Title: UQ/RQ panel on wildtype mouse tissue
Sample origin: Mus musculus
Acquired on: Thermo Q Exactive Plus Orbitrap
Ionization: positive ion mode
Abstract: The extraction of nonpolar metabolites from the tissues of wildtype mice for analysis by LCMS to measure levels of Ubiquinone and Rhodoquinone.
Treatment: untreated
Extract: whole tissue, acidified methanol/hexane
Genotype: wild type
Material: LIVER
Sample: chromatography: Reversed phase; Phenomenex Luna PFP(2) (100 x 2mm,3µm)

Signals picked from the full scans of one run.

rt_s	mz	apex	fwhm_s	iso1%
239	820.592	5.4e4	14	54
239	762.503	5.1e6	7	48
239	810.602	1.2e6	14	51
239	808.587	6.5e5	14	46
239	745.558	2.7e5	20	59
239	734.571	2.5e5	17	47
239	621.489	2.4e5	7	44
239	756.555	2.3e5	15	46
239	832.584	2.1e5	14	-
239	796.584	1.2e5	14	-
239	733.560	7.7e4	17	-
240	806.569	1.2e6	13	53
240	688.495	1.5e5	11	29
240	776.563	7.1e4	17	52
240	784.588	1.6e6	16	46
240	786.601	1.4e6	14	43
240	770.566	5.5e5	16	41
240	794.569	2.0e5	17	49
240	753.565	9.1e4	17	-
240	742.538	6.3e4	16	44
240	798.591	5.8e4	12	-
241	834.603	5.9e5	13	55
241	833.587	1.1e5	13	-
241	778.572	9.3e4	16	-
242	767.537	6.0e4	18	-
242	797.592	5.6e4	14	-
242	812.507	6.9e5	5	-
242	813.527	4.0e5	6	33
243	738.507	3.7e6	7	46
245	716.528	9.2e4	9	33
245	644.500	6.2e4	15	-
245	788.515	1.1e6	6	52
245	628.195	4.2e5	2	64
245	714.507	3.8e5	7	49
245	750.506	1.5e5	9	48
245	647.504	5.2e4	6	-
246	634.451	7.9e4	17	-
246	751.506	7.3e4	5	-
247	722.506	7.2e4	18	-
248	658.509	5.7e4	20	-
248	628.499	9.3e4	11	-
249	663.453	3.2e5	28	-
249	664.457	2.2e5	29	33
249	620.437	9.5e4	33	-
249	672.524	8.5e4	17	58
249	678.479	7.8e4	22	-
249	641.362	7.5e4	28	-
249	642.519	6.8e4	7	-
250	728.608	1.2e5	2	-
250	832.556	1.2e5	2	-
250	610.619	5.3e4	11	38
251	642.513	7.7e4	10	-
251	934.553	7.2e4	4	54
251	686.546	6.0e4	10	45
251	700.557	5.3e4	15	-
253	648.484	8.0e4	13	50
253	685.417	6.3e4	6	-
253	619.451	5.5e4	11	-
254	834.575	3.2e5	3	55
254	839.519	9.9e4	3	-
254	856.516	7.1e4	8	54
254	677.501	6.7e4	12	68
255	702.215	3.8e5	2	66
255	632.394	1.1e5	2	-
255	615.369	8.3e4	2	-
255	706.521	6.8e4	14	70
255	735.548	7.7e4	8	59
256	786.588	1.1e5	4	-
256	881.652	6.6e4	15	-
258	661.511	1.5e5	12	-
258	632.486	1.5e5	12	41
258	603.456	9.7e4	12	-
258	962.631	9.1e4	6	62
258	691.534	7.7e4	11	-
258	603.966	6.9e4	13	21
258	690.527	1.7e5	10	76
258	720.549	9.1e4	10	-
258	603.447	8.7e4	6	-
259	748.567	1.6e5	9	82
259	638.463	7.3e4	5	52
259	757.627	6.7e4	4	-
259	782.660	2.5e5	3	-
259	719.549	1.8e5	9	74
259	804.637	1.8e5	4	47
259	778.605	1.7e5	4	-
259	756.643	1.6e5	3	-
259	662.008	1.2e5	10	54
259	764.651	9.2e4	4	47
259	632.987	8.4e4	12	71
259	738.626	7.8e4	4	45
259	779.623	6.4e4	3	-
259	643.419	5.8e4	5	37
260	777.589	1.3e5	8	85
261	808.680	9.2e4	3	-
261	830.650	6.0e4	5	66
261	696.476	6.8e4	4	-
262	776.234	2.3e5	4	75
262	679.450	1.5e5	2	-
262	806.604	1.2e5	6	77
262	828.706	6.8e4	4	-
263	835.627	8.4e4	7	87
263	864.650	6.2e4	10	63
264	796.674	6.7e4	7	-
264	893.715	1.3e5	18	-
264	784.581	5.4e4	6	-
265	865.682	6.3e4	17	77
266	922.733	5.2e4	3	92
269	848.633	1.1e5	7	65
270	850.253	2.3e5	2	80
270	606.469	7.9e4	3	39
270	624.592	5.3e4	2	-
271	888.629	1.5e5	3	-
271	611.431	1.1e5	3	47
271	822.614	1.0e5	6	70
271	672.542	6.2e4	7	-
271	730.551	5.7e4	4	-
271	680.610	5.5e4	12	48
271	768.542	2.4e5	4	54
271	608.527	1.7e5	3	38
271	712.471	1.6e5	3	-
271	889.648	1.2e5	2	53
271	717.425	9.5e4	2	-
271	757.625	6.7e4	6	-
271	803.599	5.4e4	6	-
271	750.508	5.2e4	4	-
272	641.515	1.9e6	2	46
272	658.542	1.7e6	2	49
272	784.677	1.3e6	3	54
272	806.656	1.2e6	4	49
272	810.693	9.0e5	2	55
272	623.505	8.4e5	3	-
272	832.666	8.2e5	4	54
272	766.657	5.6e5	4	54
272	684.556	5.6e5	3	51
272	667.529	4.7e5	2	49
272	760.585	4.2e5	4	50
272	792.675	4.0e5	4	53
272	679.466	3.7e5	2	-
272	689.509	2.8e5	4	50
272	680.478	2.4e5	4	-
272	909.696	2.2e5	141	60
272	911.712	2.0e5	23	60
272	830.632	1.9e5	4	61
272	835.584	1.9e5	4	-
272	788.505	1.7e5	6	-
272	744.561	1.6e5	5	67
272	604.604	1.5e5	3	34
272	615.583	1.5e5	6	50
272	883.678	1.4e5	36	58
272	601.524	1.3e5	5	44
272	885.693	1.2e5	23	-
272	937.728	1.2e5	46	-
272	613.483	1.1e5	3	-
272	915.705	1.1e5	6	-
272	630.627	1.0e5	6	28
272	870.728	9.5e4	7	85
272	908.687	9.2e4	25	-
272	749.517	9.1e4	4	-
272	886.710	7.7e4	20	-
272	762.508	7.7e4	5	-
272	614.487	7.3e4	4	-
272	657.508	7.1e4	6	-
272	755.581	6.9e4	4	-
272	765.521	6.9e4	6	-
272	934.705	6.5e4	18	-
272	683.546	5.9e4	5	-
272	916.683	5.8e4	4	-
272	887.701	5.7e4	17	-
272	629.458	5.5e4	6	-
272	929.686	5.4e4	6	-
272	758.571	4.7e5	4	57
272	617.515	4.2e5	2	46
272	738.506	3.3e5	4	48
272	634.545	2.1e5	5	45
272	603.533	2.0e5	9	-
272	786.601	1.7e5	6	-
272	894.723	1.5e5	23	-
272	897.747	1.5e5	6	-
272	607.391	1.3e5	3	-
272	639.497	1.3e5	5	41
272	787.592	1.2e5	5	-
272	898.769	9.5e4	6	-
272	783.563	9.3e4	4	-
272	936.723	8.8e4	17	-
272	763.508	7.5e4	6	-
272	931.684	7.5e4	7	62
272	706.519	7.4e4	4	-
272	941.708	7.4e4	2	68
272	655.476	7.2e4	7	-
272	841.679	6.7e4	6	66
272	770.580	6.4e4	4	-
272	625.395	6.2e4	4	-
272	899.752	6.2e4	5	-
272	874.803	6.1e4	3	-
272	943.721	6.1e4	6	62
272	849.621	6.1e4	3	-
272	816.633	6.0e4	6	-
272	872.774	5.9e4	6	-
272	771.597	5.9e4	9	-
272	879.766	5.8e4	3	-
272	857.661	5.7e4	30	-
272	839.672	5.5e4	7	-
272	858.675	5.4e4	14	84
272	837.602	5.4e4	5	-
272	925.701	5.4e4	18	75
272	852.719	5.4e4	5	82
273	700.576	2.0e5	4	59
273	922.758	1.1e5	6	-
273	631.487	9.7e4	4	42
273	924.765	6.6e4	13	-
273	866.700	6.2e4	25	-
274	714.601	1.1e5	4	-
274	772.596	9.2e4	7	73
274	881.656	6.5e4	5	-
274	610.632	1.7e5	3	47
274	624.606	7.6e4	5	35
274	728.607	5.8e4	7	-
275	940.845	7.1e4	3	-
275	604.530	6.8e4	12	-
275	821.681	6.3e4	7	-
276	647.463	1.4e5	3	47
277	961.808	9.7e4	5	67
277	618.581	1.2e5	3	-
277	600.576	7.1e4	3	-
278	798.691	1.1e5	9	57
279	820.668	1.4e5	7	-
279	615.495	1.2e5	3	-
279	644.596	1.0e5	4	-
279	719.543	9.6e4	4	-
279	626.590	8.8e4	3	-
279	621.974	7.2e4	2	45
279	780.682	6.8e4	6	55
279	733.556	6.3e4	3	-
279	641.510	6.2e4	4	-
279	634.981	5.7e4	3	87
279	918.717	9.3e4	18	-
279	631.474	7.3e4	5	41
279	916.740	6.5e4	2	-
280	612.611	1.2e5	35	-
280	614.626	8.5e4	42	-
280	923.749	7.4e4	52	-
280	647.472	5.4e4	4	-
280	924.271	1.0e5	3	81
280	925.694	5.6e4	21	-
281	623.386	8.2e5	2	46
281	724.506	2.5e5	2	49
281	696.474	1.9e5	2	49
281	626.464	1.1e5	4	-
281	679.450	9.7e4	3	-
281	627.457	7.2e4	4	-
281	872.736	6.0e4	4	-
282	750.522	7.4e5	6	53
282	906.708	9.9e4	5	-
282	766.534	7.9e4	6	43
282	663.454	2.3e7	4	46
282	708.511	5.3e6	6	48
282	736.542	1.8e6	4	50
282	607.392	6.6e5	4	43
282	762.560	3.4e5	5	53
282	807.405	2.1e5	3	64
282	836.564	1.9e5	4	60
282	663.689	1.3e5	4	45
282	797.376	1.2e5	4	75
282	774.564	6.7e4	6	-
282	753.953	6.4e4	2	-
282	723.509	6.2e4	6	-
282	706.499	6.2e4	4	63
282	809.391	5.4e4	3	-
282	775.561	5.4e4	7	79
283	680.480	7.7e6	4	47
283	685.435	3.0e6	4	47
283	701.409	1.8e6	3	49
283	726.460	3.7e5	4	51
283	812.702	2.5e5	5	-
283	792.600	2.4e5	3	56
283	732.940	1.9e5	3	94
283	834.692	1.7e5	7	56
283	907.682	1.6e5	24	-
283	663.220	1.5e5	4	51
283	806.405	1.4e5	3	-
283	935.712	1.4e5	94	-
283	975.770	1.3e5	4	76
283	892.700	1.3e5	10	-
283	722.515	1.3e5	5	-
283	813.715	1.2e5	6	-
283	794.704	1.0e5	8	49
283	934.715	8.8e4	9	-
283	850.646	8.1e4	4	82
283	766.380	8.0e4	3	57
283	931.679	6.8e4	17	-
283	806.572	6.3e4	7	52
283	796.379	6.3e4	4	-
283	688.432	5.6e4	4	-
283	663.154	5.4e4	3	51
283	887.689	5.3e4	18	-
283	731.488	2.1e5	6	42
286	690.632	6.0e4	5	47
287	898.759	5.6e4	44	-
288	617.513	7.9e4	3	40
288	623.989	6.0e4	4	89
288	784.573	6.0e4	26	73
288	636.998	5.5e4	4	97
288	644.501	5.3e4	6	49
288	646.614	9.9e5	4	48
288	620.599	7.9e5	5	46
288	628.604	7.6e5	4	44
288	602.589	7.0e5	4	-
288	668.597	2.5e5	3	41
288	642.585	1.8e5	4	-
288	666.641	6.7e4	6	35
290	739.506	7.8e4	23	49
291	704.643	5.6e4	5	47
296	634.615	3.3e5	6	42
296	616.601	2.2e5	7	44
296	660.615	7.7e4	4	43
296	998.289	5.9e4	3	89
298	626.459	2.4e5	3	54
298	750.406	8.8e4	3	51
298	647.462	7.4e4	6	49
299	608.600	1.0e5	6	52
300	610.185	4.6e5	4	57
303	741.523	7.2e4	6	-
303	742.521	6.5e4	4	68
303	740.521	5.7e4	6	-
304	648.630	2.8e6	4	46
304	630.619	1.8e6	4	47
304	610.626	4.3e5	14	42
304	603.524	3.0e5	17	39
304	671.615	1.9e5	7	-
304	612.612	1.7e5	16	41
304	751.552	7.9e4	4	-
304	638.660	7.8e4	15	43
304	905.657	6.7e4	97	63
304	938.732	6.5e4	163	-
304	686.582	6.1e4	3	26
304	797.642	5.7e4	3	-
304	652.639	5.4e4	14	43
304	750.544	5.3e4	5	-
304	632.502	7.5e4	6	51
306	622.614	5.1e5	7	45
306	604.606	4.0e5	7	46
306	670.612	4.0e5	7	-
307	644.595	3.6e5	4	46
307	945.703	6.2e4	3	53
308	793.687	2.3e6	3	65
308	933.695	1.0e5	22	57
308	881.660	8.7e4	14	64
308	939.737	7.6e4	31	91
308	936.715	7.4e4	126	-
308	889.675	6.7e4	18	60
308	918.709	6.6e4	36	-
308	886.708	6.0e4	18	-
308	620.438	5.7e4	294	61
308	914.727	5.3e4	25	-
309	615.577	9.2e4	4	-
309	971.710	8.2e4	4	72
309	749.549	8.2e4	3	-
309	727.571	6.4e4	3	64
310	966.755	9.9e4	4	83
310	744.592	6.4e4	3	70
310	987.678	5.4e4	6	69
312	992.771	1.7e5	4	75
312	997.723	5.7e4	5	62
312	709.512	5.4e4	138	-
316	963.679	9.8e4	4	71
316	942.753	9.8e4	5	80
316	947.702	6.1e4	7	63
317	636.630	3.9e5	6	44
317	618.619	2.6e5	6	46
320	937.724	9.8e4	214	-
320	922.745	6.8e4	10	-
321	685.205	1.7e5	4	-
322	684.204	2.4e5	5	-
322	686.203	1.3e5	5	45
323	793.613	7.9e4	4	81
323	631.558	6.8e4	12	37
324	634.646	7.8e4	9	39
325	615.580	6.0e5	12	44
325	628.375	1.0e5	4	48
325	821.723	8.6e4	4	70
325	638.655	1.1e5	15	49
327	968.772	1.1e5	9	76
327	994.788	1.1e5	5	85
327	973.727	6.7e4	7	69
328	989.700	1.7e5	4	73
328	650.645	6.5e5	7	45
328	632.636	4.4e5	7	47
328	614.625	8.3e4	141	-
329	699.601	6.1e4	5	46
329	721.585	6.0e4	5	36
329	898.735	5.5e4	6	-
330	939.685	2.5e5	7	63
330	914.670	5.9e4	4	-
330	914.692	5.9e4	6	-
331	918.750	2.1e5	6	-
331	923.715	1.5e5	7	65
331	949.721	1.1e5	7	65
332	965.698	1.8e5	6	70
332	944.771	1.6e5	6	77
335	795.632	1.3e5	5	59
